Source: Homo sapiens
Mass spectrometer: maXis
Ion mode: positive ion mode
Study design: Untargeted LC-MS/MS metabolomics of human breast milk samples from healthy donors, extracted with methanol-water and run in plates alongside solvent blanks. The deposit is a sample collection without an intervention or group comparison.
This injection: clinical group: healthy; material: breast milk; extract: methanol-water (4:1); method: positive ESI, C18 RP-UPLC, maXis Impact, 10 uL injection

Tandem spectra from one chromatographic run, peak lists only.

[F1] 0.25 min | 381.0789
++++ [60-100%]: 381.0783 | + [0-5%]: 305.0872 365.0859

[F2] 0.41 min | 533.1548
++++ [60-100%]: 362.0964 | +++ [25-60%]: 272.0644 353.0908 191.0388 281.0699 263.0597 182.0334 | ++ [5-25%]: 200.0436 321.0514 279.0380

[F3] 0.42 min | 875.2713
++++ [60-100%]: 362.0971 | ++ [5-25%]: 533.1534 363.0990 | + [0-5%]: 533.6564

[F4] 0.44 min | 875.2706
++++ [60-100%]: 362.0969 | ++ [5-25%]: 533.1541 363.0988 533.6548

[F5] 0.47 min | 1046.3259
++++ [60-100%]: 362.0969 | +++ [25-60%]: 533.1544 | ++ [5-25%]: 533.6594 365.1051 363.0995 534.1590 163.0607 325.1136 | + [0-5%]: 343.1228

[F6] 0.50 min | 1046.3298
++++ [60-100%]: 362.0968 | +++ [25-60%]: 533.1548 | ++ [5-25%]: 365.1048 533.6537 325.1135 534.1534 363.0977 204.0864 | + [0-5%]: 366.1372

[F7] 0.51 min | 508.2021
++++ [60-100%]: 120.0812 166.0875 | ++ [5-25%]: 121.0836 149.0614 | + [0-5%]: 167.0889 163.0618

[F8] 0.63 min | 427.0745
++++ [60-100%]: 279.0388 | +++ [25-60%]: 261.0314 | ++ [5-25%]: 219.0168 237.0316 321.0528 185.0103 297.0526 280.0375 158.9956 197.0326

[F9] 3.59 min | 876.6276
++++ [60-100%]: 228.1715 | +++ [25-60%]: 183.1475 | ++ [5-25%]: 211.1457 212.1485 191.1174 219.1077 327.2437 774.0272 789.1500 431.2992

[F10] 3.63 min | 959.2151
++++ [60-100%]: 286.1753 | +++ [25-60%]: 211.1440 | ++ [5-25%]: 183.1492 858.9060 287.1797 385.2429 858.3966 | + [0-5%]: 184.1528

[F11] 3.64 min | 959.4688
++++ [60-100%]: 286.1771 | +++ [25-60%]: 183.1501 211.1432 | ++ [5-25%]: 287.1814 189.1264 385.2448 | + [0-5%]: 171.1119 858.4064 863.6578

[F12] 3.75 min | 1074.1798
++++ [60-100%]: 286.1760 | ++ [5-25%]: 211.1417 183.1497 287.1759 940.4410 940.0806 385.2437 940.1396 86.0950 244.0950

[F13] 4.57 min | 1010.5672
++++ [60-100%]: 197.1289 325.1876 230.1122 | +++ [25-60%]: 396.2260 572.3266 280.1682 169.1340 509.3096 862.4755 622.3943

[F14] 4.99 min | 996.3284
++++ [60-100%]: 226.1183 | +++ [25-60%]: 211.1443 183.1478 198.1251 716.3538 | ++ [5-25%]: 453.2466 110.0716 340.1621 436.2538 340.1850

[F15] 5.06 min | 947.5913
++++ [60-100%]: 226.1182 | +++ [25-60%]: 183.1481 323.1709 211.1437 | ++ [5-25%]: 169.1332 198.1221 159.0903 169.0965 261.1229 480.3181

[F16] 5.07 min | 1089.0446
++++ [60-100%]: 226.1189 | +++ [25-60%]: 183.1495 211.1436 453.2412 198.1241 | ++ [5-25%]: 233.1298 436.2525 340.1603 227.1202 169.0957

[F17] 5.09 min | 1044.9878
++++ [60-100%]: 226.1183 | +++ [25-60%]: 183.1479 211.1422 436.2542 | ++ [5-25%]: 453.2443 473.2384 198.1230 323.1737 410.2393 624.3650

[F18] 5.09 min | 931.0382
++++ [60-100%]: 226.1176 | +++ [25-60%]: 183.1484 211.1444 198.1231 | ++ [5-25%]: 354.1735 323.1757 598.3072 227.1194 233.1278 436.2518

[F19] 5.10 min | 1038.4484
++++ [60-100%]: 226.1181 | +++ [25-60%]: 183.1476 211.1472 198.1228 | ++ [5-25%]: 340.1602 436.2564 169.0958 323.1732 367.2357 226.1581

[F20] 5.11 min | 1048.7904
++++ [60-100%]: 226.1188 211.1425 | +++ [25-60%]: 183.1484 436.2549 453.2434 | ++ [5-25%]: 340.1604 217.1338 197.1270 327.1709 198.1248

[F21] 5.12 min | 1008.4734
++++ [60-100%]: 226.1185 | +++ [25-60%]: 183.1485 211.1447 136.0747 | ++ [5-25%]: 578.3026 245.1281 511.2873 233.1298 323.1709 327.1637

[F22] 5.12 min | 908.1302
++++ [60-100%]: 226.1199 183.1504 | +++ [25-60%]: 211.1444 129.1039 323.1693 198.1226 169.1333 511.2829 327.1660 197.1285

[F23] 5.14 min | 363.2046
++++ [60-100%]: 237.1008 | +++ [25-60%]: 219.0894 | ++ [5-25%]: 238.1060 201.0782 183.0724 255.1084

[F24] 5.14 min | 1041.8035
++++ [60-100%]: 226.1179 183.1473 | +++ [25-60%]: 198.1235 211.1451 436.2552 340.1871 323.1678 410.2432 227.1021 340.1591

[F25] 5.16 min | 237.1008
++++ [60-100%]: 237.0998 | +++ [25-60%]: 219.0916 | ++ [5-25%]: 183.0677 201.0788 220.0928 146.9956 | + [0-5%]: 98.9860 219.9535 153.0062 130.9355

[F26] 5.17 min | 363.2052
++++ [60-100%]: 237.1006 | ++ [5-25%]: 219.0891 255.1128 201.0775 238.1046 363.2003 183.0681 220.0944

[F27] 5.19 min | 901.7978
++++ [60-100%]: 226.1182 | +++ [25-60%]: 183.1474 203.1214 211.1457 354.1774 155.1178 323.1719 | ++ [5-25%]: 212.1431 511.2877 242.1490

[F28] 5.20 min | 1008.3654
++++ [60-100%]: 226.1185 | +++ [25-60%]: 183.1497 211.1461 436.2581 | ++ [5-25%]: 453.2407 354.1729 169.1312 217.1324 473.2371 578.3098

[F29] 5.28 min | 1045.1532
++++ [60-100%]: 226.1201 | +++ [25-60%]: 183.1515 211.1430 | ++ [5-25%]: 169.0979 410.2422 354.1799 340.1638 453.2492 436.2553 323.1674

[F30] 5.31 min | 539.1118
++++ [60-100%]: 539.1127 | +++ [25-60%]: 184.0751 | ++ [5-25%]: 509.0991 480.0978 482.1087 149.0111 245.9630 450.1018 331.1849 428.9907
